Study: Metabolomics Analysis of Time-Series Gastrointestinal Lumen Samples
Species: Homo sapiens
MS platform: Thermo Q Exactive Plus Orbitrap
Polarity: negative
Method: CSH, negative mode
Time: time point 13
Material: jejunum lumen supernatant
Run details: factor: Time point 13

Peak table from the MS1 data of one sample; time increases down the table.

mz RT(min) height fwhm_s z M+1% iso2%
417.204 3.16 1.4e6 3 1 24 38
212.127 3.16 1.1e6 2 1 9 -
141.015 3.18 5.7e6 9 - - -
457.315 3.19 1.9e7 3 1 26 6
501.322 3.19 1.3e6 4 1 32 -
681.565 3.19 9.9e5 3 1 39 -
283.263 3.20 4.9e8 3 1 20 2
365.266 3.20 1.3e7 3 1 21 3
379.251 3.20 1.1e7 3 1 24 39
367.242 3.20 6.2e6 6 1 22 35
433.271 3.20 5.7e6 2 1 24 31
567.534 3.20 4.9e6 2 1 35 8
615.537 3.20 3.0e6 3 1 45 -
589.516 3.20 2.6e6 3 1 43 -
392.290 3.20 2.5e6 40 - - -
212.131 3.20 1.5e6 10 - - -
447.269 3.20 1.3e6 3 1 22 -
329.268 3.20 1.1e6 3 1 31 -
468.313 3.20 1.1e6 3 1 27 -
351.250 3.21 2.3e6 3 1 19 -
212.019 3.21 1.5e6 6 - - -
417.321 3.23 1.4e6 3 1 25 -
760.517 3.26 1.1e6 2 1 52 -
309.279 3.28 1.8e7 2 1 22 2
417.321 3.31 1.7e6 3 1 25 -
212.133 3.32 1.2e6 5 - - -
736.491 3.36 3.8e6 2 1 48 13
141.015 3.37 5.3e6 4 - - -
212.133 3.38 1.0e6 2 - - -
141.015 3.42 5.9e6 5 - - -
383.352 3.42 2.8e6 3 1 22 4
212.020 3.42 1.1e6 6 - - -
212.016 3.43 1.4e6 10 - - -
212.127 3.43 1.0e6 2 - - -
212.133 3.44 1.1e6 4 1 10 -
232.923 3.45 1.2e6 21 - - -
212.129 3.46 1.4e6 5 - - -
297.279 3.49 1.4e6 3 1 21 -
141.015 3.50 5.8e6 4 - - -
762.533 3.50 2.4e6 2 1 46 17
154.946 3.54 1.8e6 8 - - -
208.933 3.54 1.0e6 21 - - -
712.550 3.57 1.9e6 2 1 50 14
738.506 3.58 7.6e7 2 1 46 12
820.509 3.58 1.2e6 3 1 50 11
712.491 3.60 1.2e6 3 1 46 5
212.018 3.62 1.5e6 20 - - -
212.128 3.65 1.2e6 4 1 11 -
141.015 3.66 5.9e6 14 - - -
212.015 3.66 1.2e6 4 - - -
609.391 3.67 4.1e6 3 1 40 32
633.435 3.67 2.3e6 3 1 42 10
232.923 3.69 1.2e6 16 - - -
347.294 3.70 1.2e6 3 1 26 -
212.128 3.73 1.2e6 2 - - -
212.014 3.73 1.1e6 3 - - -
373.310 3.74 2.1e6 3 1 29 3
311.294 3.77 2.1e7 3 1 22 3
393.297 3.77 9.9e5 3 1 20 -
212.131 3.80 1.5e6 23 1 11 -
794.507 3.81 3.6e6 3 1 43 -
791.530 3.81 1.8e6 3 1 57 15
597.391 3.83 7.5e6 3 1 41 32
212.083 3.83 3.1e6 2 - - -
337.310 3.83 2.6e6 3 1 26 -
621.435 3.84 4.9e6 3 1 38 9
714.506 3.86 3.6e7 3 1 42 11
212.015 3.86 1.3e6 2 1 9 -
740.522 3.86 2.4e7 3 1 44 11
778.513 3.89 1.4e6 3 1 50 17
609.391 3.89 1.4e6 3 1 38 33
745.501 3.98 1.6e6 6 1 38 10
212.127 3.98 1.1e6 8 - - -
212.018 4.01 1.5e6 9 - - -
599.407 4.02 1.5e6 2 1 40 26
212.130 4.04 1.5e6 30 - - -
141.015 4.05 6.9e6 19 - - -
621.435 4.05 4.2e6 3 - - -
635.451 4.07 1.7e7 3 1 40 10
463.326 4.07 2.3e6 5 1 32 7
377.271 4.07 2.0e6 4 1 21 -
767.530 4.07 1.6e6 3 1 39 -
622.438 4.07 1.5e6 3 - - -
491.358 4.07 1.4e6 4 - - -
506.376 4.07 1.3e6 4 1 23 4
449.311 4.07 9.8e5 4 - - -
611.406 4.08 1.4e7 5 1 40 33
325.310 4.08 1.4e6 3 1 26 -
690.506 4.09 1.1e6 3 1 50 14
212.133 4.12 1.2e6 4 - - -
716.522 4.17 7.7e6 3 1 44 10
742.538 4.18 2.4e6 4 1 42 12
141.015 4.19 6.5e6 4 - - -
212.015 4.21 1.2e6 4 - - -
375.325 4.24 8.0e6 3 1 27 3
613.422 4.24 3.9e6 4 1 39 36
411.302 4.24 2.4e6 3 1 29 31
637.467 4.24 2.3e6 4 1 36 11
141.015 4.25 6.8e6 2 - - -
212.020 4.26 1.0e6 2 - - -
